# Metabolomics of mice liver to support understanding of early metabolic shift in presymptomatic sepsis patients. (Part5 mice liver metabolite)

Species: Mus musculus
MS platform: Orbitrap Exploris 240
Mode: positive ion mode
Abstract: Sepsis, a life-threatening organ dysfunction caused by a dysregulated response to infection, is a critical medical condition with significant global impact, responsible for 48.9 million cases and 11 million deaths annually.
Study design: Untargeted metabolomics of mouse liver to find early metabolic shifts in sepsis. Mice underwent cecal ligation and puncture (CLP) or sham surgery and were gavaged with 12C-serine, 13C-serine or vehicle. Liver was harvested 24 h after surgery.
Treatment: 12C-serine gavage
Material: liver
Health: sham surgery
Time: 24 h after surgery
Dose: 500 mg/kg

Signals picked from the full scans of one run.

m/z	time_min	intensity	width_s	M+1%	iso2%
291.195	12.58	7.8e4	33	-	-
466.374	12.59	1.5e5	9	-	-
716.552	12.59	1.3e5	10	-	-
477.301	12.59	1.0e5	26	-	-
200.165	12.59	1.0e5	14	-	-
543.842	12.59	8.5e4	16	-	-
184.144	12.59	6.1e4	5	-	-
323.916	12.60	9.8e4	89	-	-
337.932	12.60	6.1e4	7	-	-
546.488	12.62	8.9e4	26	-	-
315.134	12.62	6.6e4	29	-	-
471.796	12.63	9.5e4	17	-	-
470.812	12.63	9.2e4	24	-	-
717.556	12.63	7.5e4	5	-	-
587.868	12.63	6.0e4	5	-	-
521.829	12.64	8.2e4	29	-	-
503.799	12.64	7.7e4	7	-	-
207.174	12.64	7.1e4	10	-	-
267.268	12.64	6.6e4	11	-	-
185.154	12.64	6.5e4	3	-	-
253.946	12.64	6.2e4	10	-	-
315.253	12.64	6.1e4	14	-	-
223.169	12.65	7.9e4	150	-	-
300.290	12.65	6.5e4	13	-	-
98.079	12.66	7.5e4	30	-	-
672.525	12.67	2.2e5	12	39	-
187.133	12.67	7.9e4	44	-	-
245.051	12.67	6.9e4	5	-	-
629.503	12.68	1.1e5	12	-	-
243.195	12.68	8.5e4	63	-	-
469.296	12.68	8.1e4	10	-	-
313.310	12.68	6.9e4	10	-	-
369.384	12.68	6.4e4	27	-	-
380.337	12.68	6.3e4	11	-	-
127.112	12.68	6.2e4	28	-	-
229.143	12.69	6.2e4	12	-	-
347.125	12.70	6.1e4	18	-	-
628.499	12.71	3.0e5	12	-	-
684.203	12.71	6.7e4	14	-	-
337.932	12.71	6.1e4	16	-	-
187.096	12.72	6.4e4	10	-	-
595.371	12.72	6.1e4	4	-	-
684.297	12.75	6.5e4	3	-	-
513.322	12.76	9.9e4	21	-	-
521.773	12.76	8.9e4	30	-	-
471.795	12.76	8.0e4	10	-	-
279.232	12.76	7.4e4	20	-	-
355.287	12.76	6.5e4	7	-	-
158.118	12.77	6.6e4	5	-	-
220.935	12.77	6.2e4	8	-	-
119.086	12.77	6.1e4	9	-	-
584.473	12.78	3.4e5	12	42	-
230.183	12.78	7.1e4	34	-	-
150.112	12.78	6.3e4	15	-	-
246.862	12.79	7.3e4	11	-	-
503.799	12.79	6.2e4	5	-	-
518.812	12.80	7.2e4	27	-	-
326.147	12.80	6.6e4	20	-	-
540.447	12.81	4.5e5	13	34	-
285.221	12.81	1.2e5	7	-	-
625.588	12.81	7.6e4	3	-	-
233.175	12.81	6.8e4	10	-	-
359.243	12.82	7.1e4	16	-	-
88.022	12.82	6.1e4	13	-	-
193.122	12.83	7.8e4	33	-	-
631.393	12.85	1.0e5	22	-	-
397.271	12.85	6.1e4	23	-	-
691.351	12.85	6.1e4	7	-	-
496.421	12.86	4.4e5	13	30	-
313.177	12.86	7.3e4	20	-	-
215.126	12.86	6.8e4	19	-	-
494.173	12.86	6.6e4	5	-	-
229.143	12.86	6.0e4	5	-	-
445.120	12.87	9.3e4	6	-	-
434.852	12.87	7.6e4	13	-	-
213.160	12.88	7.8e4	18	-	-
154.123	12.89	6.3e4	9	-	-
300.290	12.90	7.7e4	31	-	-
543.842	12.90	7.3e4	24	-	-
452.395	12.91	3.5e5	13	-	-
304.261	12.91	2.7e5	7	-	-
391.342	12.91	6.6e4	5	-	-
700.262	12.91	6.2e4	9	-	-
716.438	12.92	1.0e5	12	-	-
361.222	12.92	7.8e4	7	-	-
518.812	12.92	6.5e4	7	-	-
408.368	12.93	1.7e5	13	-	-
453.398	12.94	1.1e5	12	-	-
672.525	12.94	1.1e5	6	-	-
183.174	12.94	7.5e4	9	-	-
199.133	12.94	6.9e4	14	-	-
177.956	12.94	6.4e4	9	-	-
609.380	12.96	8.8e4	67	-	-
565.855	12.96	7.9e4	5	-	-
237.185	12.96	6.4e4	28	-	-
309.241	12.96	6.2e4	9	-	-
600.698	12.97	7.3e4	14	-	-
207.159	12.97	6.6e4	20	-	-
807.572	12.98	1.7e5	51	-	-
439.379	12.98	8.1e4	24	-	-
103.075	12.98	7.9e4	58	-	-
127.075	12.98	7.6e4	35	-	-
320.921	12.98	7.1e4	7	-	-
684.203	12.98	6.5e4	12	-	-
535.335	12.99	1.1e5	33	-	-
89.085	12.99	8.4e4	167	-	-
230.890	12.99	6.4e4	11	-	-
362.326	13.00	5.6e5	7	28	-
628.500	13.00	2.0e5	6	35	-
281.912	13.00	1.1e5	180	-	-
315.134	13.00	7.2e4	7	-	-
804.489	13.00	6.7e4	9	-	-
239.237	13.01	5.1e5	7	18	-
374.307	13.01	3.6e5	6	21	-
388.323	13.01	1.9e5	7	-	-
393.278	13.01	1.4e5	6	-	-
257.247	13.01	1.2e5	13	-	-
373.311	13.01	1.1e5	5	-	-
181.987	13.01	9.1e4	16	-	-
431.209	13.01	9.0e4	4	-	-
397.272	13.01	8.5e4	11	-	-
85.101	13.01	7.4e4	11	-	-
760.463	13.01	7.0e4	12	-	-
89.964	13.01	6.2e4	9	-	-
806.569	13.02	2.5e5	80	-	-
379.262	13.02	2.2e5	7	-	-
357.280	13.02	1.4e5	7	-	-
786.601	13.02	1.0e5	28	-	-
193.970	13.02	8.5e4	40	-	-
614.484	13.02	6.8e4	12	-	-
528.768	13.02	6.7e4	10	-	-
672.411	13.02	6.6e4	7	-	-
97.101	13.03	8.1e4	42	-	-
229.143	13.03	7.4e4	10	-	-
193.159	13.03	7.2e4	16	-	-
522.597	13.03	6.4e4	5	-	-
183.138	13.04	8.2e4	80	-	-
601.374	13.04	7.8e4	8	-	-
218.212	13.04	7.6e4	3	-	-
197.117	13.04	7.1e4	12	-	-
402.358	13.04	6.9e4	10	-	-
448.350	13.04	6.8e4	9	-	-
326.147	13.04	6.4e4	12	-	-
584.473	13.05	2.2e5	7	38	-
439.203	13.05	8.1e4	6	-	-
163.075	13.05	8.0e4	95	-	-
233.175	13.05	6.4e4	14	-	-
380.337	13.05	6.4e4	6	-	-
270.279	13.06	1.4e5	7	-	-
716.552	13.06	9.7e4	7	-	-
808.581	13.06	7.4e4	14	-	-
624.236	13.06	6.9e4	34	-	-
285.298	13.08	8.7e4	93	-	-
701.410	13.08	7.7e4	68	-	-
369.384	13.08	7.0e4	16	-	-
225.185	13.08	6.4e4	9	-	-
288.290	13.10	6.8e4	9	-	-
131.070	13.11	1.0e5	75	-	-
88.022	13.11	7.8e4	11	-	-
503.799	13.11	7.0e4	43	-	-
541.450	13.12	8.6e4	5	-	-
429.369	13.12	7.6e4	3	-	-
617.384	13.12	7.2e4	7	-	-
153.127	13.12	6.2e4	10	-	-
359.243	13.13	8.1e4	21	-	-
394.352	13.13	7.9e4	9	-	-
631.393	13.13	7.8e4	13	-	-
609.881	13.13	6.6e4	8	-	-
244.227	13.13	6.1e4	7	-	-
87.085	13.14	1.3e5	6	-	-
150.113	13.14	6.1e4	10	-	-
491.309	13.15	1.0e5	103	-	-
350.326	13.15	6.0e4	22	-	-
135.117	13.16	7.8e4	87	-	-
184.133	13.16	6.2e4	7	-	-
446.802	13.17	7.6e4	18	-	-
272.258	13.17	7.4e4	12	-	-
700.262	13.17	6.2e4	6	-	-
672.525	13.19	1.4e5	9	-	-
98.079	13.19	8.2e4	69	-	-
213.185	13.19	7.6e4	36	-	-
172.170	13.19	6.5e4	14	-	-
148.097	13.19	6.0e4	11	-	-
628.499	13.20	1.9e5	11	39	-
331.889	13.20	7.7e4	46	-	-
220.935	13.20	7.0e4	8	-	-
507.793	13.21	5.8e5	3	-	-
470.812	13.21	5.3e5	5	-	-
521.772	13.21	4.8e5	3	-	-
257.247	13.21	8.0e4	39	-	-
175.036	13.21	7.0e4	9	-	-
154.123	13.21	6.7e4	8	-	-
206.988	13.21	6.2e4	11	-	-
431.777	13.21	6.2e4	10	-	-
579.361	13.22	7.1e4	8	-	-
193.122	13.22	6.9e4	10	-	-
313.310	13.24	6.5e4	29	-	-
119.086	13.24	6.2e4	9	-	-
434.852	13.25	9.0e4	40	-	-
85.101	13.26	7.0e4	22	-	-
